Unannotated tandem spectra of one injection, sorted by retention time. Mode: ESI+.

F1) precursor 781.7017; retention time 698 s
143.0829[0.43] 185.1443[0.50] 303.2370[0.51] 313.2723[0.88] 314.2779[0.52]
460.8859[0.48] 494.5533[0.62] 558.7925[0.42] 573.0543[0.44] 645.4247[0.54]
647.4547[0.57] 657.5402[0.49] 659.4197[1.00] 697.4379[0.43] 722.5894[0.49]
738.9301[0.47] 740.3428[0.45] 741.3466[0.52] 773.4042[0.62] 779.4118[0.50]
779.5001[0.84] 779.5967[0.53]

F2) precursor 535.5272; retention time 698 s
76.0050[0.03] 256.2599[0.03] 280.2195[0.03] 287.1196[0.03] 408.4084[0.03]
449.3017[0.03] 453.7936[0.03] 475.3934[0.03] 513.1517[0.03] 515.5388[0.03]
532.0507[0.03] 532.3552[0.04] 532.3942[0.06] 532.4752[0.03] 532.5387[0.03]
532.7402[0.03] 532.8505[0.02] 533.3395[0.06] 533.4536[1.00] 533.5938[0.03]
533.8262[0.05] 533.8678[0.03]

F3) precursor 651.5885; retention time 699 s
109.1004[0.30] 142.9398[0.26] 159.0629[0.62] 258.2801[0.33] 297.2762[0.30]
330.2358[0.31] 340.2947[0.26] 366.7440[0.34] 368.2965[0.31] 438.5069[0.26]
441.2612[0.29] 446.2575[0.25] 517.4426[0.28] 577.3629[0.30] 585.4905[0.26]
586.4749[1.00] 587.5530[0.26] 648.4489[0.45] 649.4470[0.99] 649.4868[0.44]
649.6367[0.26] 649.7483[0.49]

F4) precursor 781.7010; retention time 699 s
123.0897[0.48] 125.9427[0.44] 147.0828[0.42] 241.0134[0.45] 293.1797[0.41]
313.2744[0.70] 371.1698[0.63] 440.1751[0.47] 544.0229[0.41] 555.8232[0.42]
556.4520[0.40] 613.9061[0.56] 645.4463[0.62] 645.5251[0.49] 653.4052[0.40]
660.4272[1.00] 697.3636[0.59] 708.4576[0.40] 738.3399[0.51] 739.3459[0.79]
761.5520[0.42] 779.5114[0.98]

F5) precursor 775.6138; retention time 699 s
164.1512[0.34] 200.9460[0.29] 311.2573[0.29] 313.2710[0.45] 337.2733[0.28]
371.1660[0.34] 380.1050[0.35] 411.0990[0.32] 417.2703[0.27] 420.2957[0.27]
517.2888[0.34] 521.3065[0.41] 523.3252[0.29] 597.4868[0.29] 642.4249[0.29]
705.4579[0.33] 739.3487[0.37] 760.5225[0.32] 772.8625[0.56] 773.5142[1.00]
773.5720[0.86] 773.6179[0.49]

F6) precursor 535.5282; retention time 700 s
206.9529[0.04] 225.0746[0.04] 254.9428[0.04] 256.2607[0.04] 282.3184[0.05]
318.7840[0.03] 395.2387[0.05] 422.8940[0.04] 425.2665[0.04] 430.9231[0.04]
460.3344[0.04] 465.2280[0.03] 469.3690[0.04] 482.2027[0.03] 511.7596[0.04]
515.4031[0.04] 532.2341[0.05] 532.5507[0.05] 532.8605[0.06] 533.3301[0.08]
533.3948[0.06] 533.4528[1.00]

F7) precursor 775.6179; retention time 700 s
139.1140[0.25] 226.9494[0.34] 257.0312[0.24] 291.1559[0.24] 294.9333[0.24]
314.2775[0.26] 337.2768[0.38] 495.2942[0.32] 496.2970[0.31] 497.3039[0.33]
517.2750[0.28] 521.3140[1.00] 522.3090[0.23] 523.6192[0.30] 638.4088[0.24]
643.4247[0.23] 657.5466[0.24] 737.3284[0.23] 771.4883[0.23] 772.8732[0.26]
773.5066[0.55] 773.8693[0.57]

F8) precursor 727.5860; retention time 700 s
241.0071[0.21] 309.0714[0.20] 311.2612[0.43] 546.5305[0.31] 643.4406[0.35]
645.4421[0.28] 661.4490[0.37] 661.5375[0.21] 662.4569[0.24] 663.4588[0.70]
664.4548[0.28] 685.4323[1.00] 686.4404[0.72] 708.0703[0.21] 708.5804[0.40]
709.5779[0.27] 723.4922[0.40] 724.2956[0.21] 724.5077[0.94] 725.3745[0.27]
725.5084[0.33] 725.5947[0.30]

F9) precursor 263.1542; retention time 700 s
128.9504[0.10] 132.9211[0.12] 135.0932[0.11] 164.0721[0.13] 172.0343[0.10]
248.1128[0.12] 256.7410[0.09] 260.9121[0.12] 261.1312[1.00]

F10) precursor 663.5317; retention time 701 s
142.9391[0.61] 144.9325[0.09] 199.1278[0.08] 226.9493[0.17] 227.0267[0.09]
229.9847[0.09] 253.8795[0.09] 255.0258[0.15] 281.0405[0.18] 304.2733[0.08]
352.2871[0.08] 362.9235[0.18] 363.1250[0.09] 430.9122[0.09] 595.5132[0.08]
643.3140[0.08] 659.6329[0.10] 660.4220[0.15] 660.5005[0.08] 660.5930[0.11]
661.3680[0.09] 661.4455[1.00]

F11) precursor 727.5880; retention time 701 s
262.2467[0.15] 314.2703[0.07] 617.4568[0.07] 643.4415[0.11] 644.5645[0.07]
647.4704[0.07] 659.4299[0.07] 661.4417[0.12] 662.4487[0.12] 663.4554[0.18]
684.4396[0.09] 685.4380[1.00] 686.4363[0.60] 687.4321[0.20] 688.4537[0.08]
708.5628[0.11] 723.4991[0.14] 724.5059[0.19] 725.3775[0.21] 725.4377[0.09]
725.5244[0.20] 725.5850[0.12]

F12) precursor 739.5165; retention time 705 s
142.9403[0.18] 156.9206[0.11] 158.9673[0.10] 226.9511[0.78] 227.9553[0.11]
241.0095[0.10] 311.2534[0.11] 377.3969[0.10] 403.1044[0.11] 535.4691[1.00]
536.4737[0.59] 537.4787[0.20] 659.4324[0.16] 659.5207[0.09] 660.4359[0.10]
661.4380[0.12] 735.4816[0.13] 736.5663[0.11] 737.3374[0.11] 737.4643[0.13]
737.5048[0.13] 737.5389[0.19]

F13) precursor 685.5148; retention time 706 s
142.9357[0.72] 164.0740[0.42] 535.4705[0.83] 550.5091[0.50] 553.3840[0.48]
587.5937[0.51] 605.5214[0.53] 612.8191[0.43] 640.9451[0.49] 643.2493[0.48]
645.4482[0.65] 646.4376[0.43] 646.4780[0.50] 647.4625[0.77] 667.4487[1.00]
667.5412[0.50] 670.5366[0.50] 674.7786[0.43] 682.4396[0.44] 682.9750[0.44]
683.4412[0.48] 683.8905[0.51]

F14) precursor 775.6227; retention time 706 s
99.0804[0.15] 143.0488[0.16] 205.1925[0.17] 226.9492[0.15] 263.1237[0.29]
269.7917[0.16] 295.1953[0.14] 308.0776[0.17] 493.2789[0.57] 494.2843[0.20]
495.2955[0.35] 535.4704[1.00] 536.4698[0.60] 537.4729[0.21] 657.4163[0.14]
663.8448[0.15] 671.5623[0.17] 695.4753[0.14] 739.3411[0.22] 771.5278[0.19]
772.8509[0.16] 773.5182[0.25]

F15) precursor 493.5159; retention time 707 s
111.1104[0.31] 121.1036[0.32] 135.0116[0.33] 149.1329[0.31] 153.1594[0.28]
176.2133[0.27] 240.2743[0.26] 242.2853[1.00] 243.2924[0.27] 267.2904[0.39]
270.3175[0.87] 289.2900[0.35] 331.3356[0.29] 352.1360[0.34] 371.3824[0.29]
378.0999[0.28] 382.2900[0.30] 402.4166[0.32] 405.1114[0.37] 445.4344[0.27]
477.4584[0.43] 491.3708[0.27]

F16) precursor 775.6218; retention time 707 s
108.0796[0.20] 118.1239[0.37] 161.1306[0.34] 185.0374[0.30] 193.1662[0.19]
264.1263[0.19] 313.2776[0.77] 430.9125[0.20] 493.2765[0.85] 497.3083[0.95]
519.2878[0.81] 521.3034[0.19] 523.3199[0.56] 535.4688[1.00] 536.4716[0.54]
537.4731[0.29] 657.4322[0.20] 681.5865[0.21] 738.3573[0.27] 739.3329[0.25]
772.8604[0.21] 773.5979[0.32]

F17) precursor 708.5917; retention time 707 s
226.9580[0.08] 383.1400[0.10] 439.1969[0.32] 495.2650[1.00] 496.2671[0.47]
497.2849[0.15] 550.7513[0.08] 551.3269[0.76] 552.3312[0.21] 553.3124[0.11]
553.3431[0.08] 607.3884[0.22] 608.3930[0.24] 643.4331[0.09] 645.4460[0.14]
663.4523[0.80] 664.4576[0.47] 665.4654[0.13] 666.4612[0.11] 704.8040[0.13]
705.4811[0.16] 706.4918[0.09]

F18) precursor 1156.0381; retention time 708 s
97.8837[0.06] 158.9625[0.04] 191.0647[0.04] 226.9509[0.06] 484.4485[0.07]
491.2914[0.04] 492.3461[0.04] 493.1190[0.04] 493.4577[1.00] 494.4604[0.41]
494.5650[0.23] 495.4577[0.04] 495.5708[0.12] 496.4518[0.04] 498.9020[0.07]
521.2486[0.04] 535.4651[0.05] 536.4705[0.04] 555.2244[0.05] 685.4331[0.87]
686.4385[0.35] 687.4451[0.07]

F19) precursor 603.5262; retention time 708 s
142.0603[0.03] 144.0738[0.03] 256.2616[0.02] 257.2276[0.03] 273.2208[0.03]
324.3162[0.02] 341.3838[0.03] 388.1362[0.03] 486.4521[0.03] 526.5087[0.03]
535.4692[1.00] 535.5784[0.03] 536.4705[0.43] 536.5403[0.03] 537.4722[0.06]
557.4208[0.02] 586.4986[0.03] 600.4930[0.07] 600.5826[0.04] 601.4567[0.02]
601.5096[0.06] 601.5453[0.04]

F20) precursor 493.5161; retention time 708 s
242.2864[1.00] 243.2877[0.38] 254.2778[0.40] 270.3153[0.54] 271.3149[0.29]
302.8019[0.22] 307.7525[0.22] 340.0651[0.22] 369.1616[0.25] 369.3949[0.23]
383.3022[0.23] 401.4232[0.23] 427.4300[0.37] 428.4240[0.22] 437.5090[0.23]
459.4559[0.26] 473.7867[0.24] 475.9634[0.29] 477.4970[0.29] 481.6802[0.25]
487.4838[0.24] 487.8661[0.36]

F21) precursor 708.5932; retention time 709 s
130.9981[0.06] 142.9387[0.19] 439.2035[0.42] 440.2029[0.10] 495.2638[1.00]
495.3114[0.12] 496.2641[0.36] 551.3234[0.38] 552.3307[0.25] 553.3283[0.07]
574.4658[0.09] 607.3870[0.16] 608.3900[0.14] 643.4302[0.12] 645.4501[0.12]
663.4522[0.86] 664.4551[0.24] 665.4616[0.14] 704.4271[0.06] 704.8104[0.07]
705.4700[0.17] 706.4720[0.12]

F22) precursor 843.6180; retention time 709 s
143.8303[0.09] 180.1494[0.11] 281.0612[0.10] 313.2747[0.09] 336.2561[0.09]
336.9315[0.10] 430.9231[0.10] 497.3076[0.30] 498.3059[0.16] 500.3251[0.09]
519.2776[0.13] 528.4234[0.09] 608.5600[0.09] 645.4419[0.15] 679.3856[0.09]
685.4233[0.10] 775.5276[1.00] 776.5368[0.44] 777.5423[0.11] 778.5822[0.13]
781.4087[0.14] 797.4981[0.09]

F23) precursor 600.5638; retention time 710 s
139.1490[0.05] 149.1306[0.04] 164.9186[0.05] 226.9497[0.07] 248.1819[0.05]
291.2565[0.04] 308.2836[0.05] 362.9202[0.04] 420.2203[0.04] 430.9171[0.05]
435.7881[0.05] 462.2212[0.04] 533.9040[0.06] 534.4462[0.05] 535.4691[1.00]
536.4727[0.26] 537.4697[0.06] 597.4790[0.08] 598.4841[0.06] 598.5427[0.06]
598.8959[0.08] 598.9341[0.05]

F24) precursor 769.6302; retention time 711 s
142.9348[0.29] 158.9612[0.24] 200.9566[0.14] 226.9490[1.00] 362.9254[0.15]
426.4025[0.14] 497.3048[0.44] 498.3161[0.27] 498.8978[0.16] 535.4792[0.14]
566.8860[0.24] 634.8846[0.17] 645.4459[0.20] 725.4130[0.15] 727.3648[0.19]
730.3643[0.14] 731.4653[0.16] 747.1982[0.18] 765.4915[0.19] 766.4882[0.24]
766.5938[0.16] 766.6425[0.14]

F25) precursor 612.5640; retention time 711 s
56.9569[0.86] 122.0978[0.60] 130.0913[0.71] 165.0697[0.84] 219.1550[0.79]
282.3075[0.59] 307.9453[0.68] 314.2659[0.62] 324.8976[0.92] 403.2722[0.64]
427.1506[0.65] 508.4505[0.60] 524.8995[0.76] 536.4318[0.59] 569.5845[0.64]
589.4092[0.65] 596.5707[0.62] 598.6087[0.84] 602.9053[0.65] 602.9395[1.00]
609.6580[0.62] 610.6006[0.65]

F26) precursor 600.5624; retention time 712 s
133.1295[0.07] 158.9636[0.14] 164.9240[0.06] 226.9538[0.13] 227.9565[0.06]
282.3208[0.07] 294.9392[0.10] 316.2585[0.06] 346.2991[0.07] 361.1929[0.08]
363.9473[0.07] 437.4851[0.07] 534.4884[0.11] 535.1698[0.06] 535.4716[1.00]
536.4738[0.44] 553.3846[0.09] 597.6324[0.07] 598.4055[0.18] 598.4840[0.11]
598.5220[0.07] 600.5698[0.07]

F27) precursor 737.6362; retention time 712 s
142.9371[0.60] 151.1545[0.26] 226.9478[0.41] 241.0125[0.25] 255.0268[0.51]
297.2161[0.26] 309.0741[0.29] 430.9157[0.46] 535.4711[0.84] 536.4699[0.48]
536.5055[0.25] 633.5057[1.00] 634.5031[0.55] 635.5080[0.32] 657.4120[0.29]
659.4263[0.66] 660.4376[0.48] 668.3566[0.35] 669.3682[0.46] 711.1534[0.26]
731.3361[0.25] 734.4852[0.36]

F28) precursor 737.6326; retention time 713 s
142.9378[0.69] 154.0455[0.22] 158.9627[0.42] 226.9466[0.23] 241.0069[0.39]
309.0716[0.24] 329.2457[0.25] 362.9774[0.24] 494.5618[0.34] 495.2941[0.24]
495.5726[0.32] 535.4661[0.31] 537.4983[0.43] 633.5068[1.00] 634.5114[0.46]
657.4091[0.32] 659.4318[0.58] 660.4376[0.26] 667.3552[0.24] 733.8589[0.38]
735.4816[0.64] 735.5353[0.45]

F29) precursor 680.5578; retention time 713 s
135.0516[0.12] 142.9374[0.17] 165.1418[0.14] 169.1884[0.12] 409.2026[0.14]
425.2624[0.13] 439.1965[0.14] 495.2616[0.48] 495.4707[0.14] 496.2719[0.17]
496.3126[0.24] 530.6058[0.12] 551.3307[0.13] 612.4954[1.00] 613.5047[0.52]
614.5166[0.12] 643.4376[0.22] 645.4601[0.14] 663.4527[0.41] 664.4560[0.27]
677.4417[0.16] 678.4495[0.17]

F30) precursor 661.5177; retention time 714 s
125.9348[0.56] 142.9380[0.88] 148.1104[0.35] 158.9595[0.35] 164.9259[0.41]
240.8502[0.44] 241.0185[0.82] 255.0311[0.53] 281.0458[0.39] 342.2987[0.39]
362.9301[0.38] 388.8608[0.37] 404.3380[0.36] 430.9117[0.37] 439.2108[0.35]
495.2587[0.50] 590.5144[0.43] 611.2751[0.35] 643.3254[0.56] 656.0693[0.35]
659.4301[1.00] 659.5232[0.41]

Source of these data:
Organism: Cyanobacteria
MS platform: maXis
Preparation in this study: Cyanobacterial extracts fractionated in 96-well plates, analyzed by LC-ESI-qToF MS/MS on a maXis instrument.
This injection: method: LC-ESI-qToF MS/MS, maXis
Dataset: Cyanobacteria
Repository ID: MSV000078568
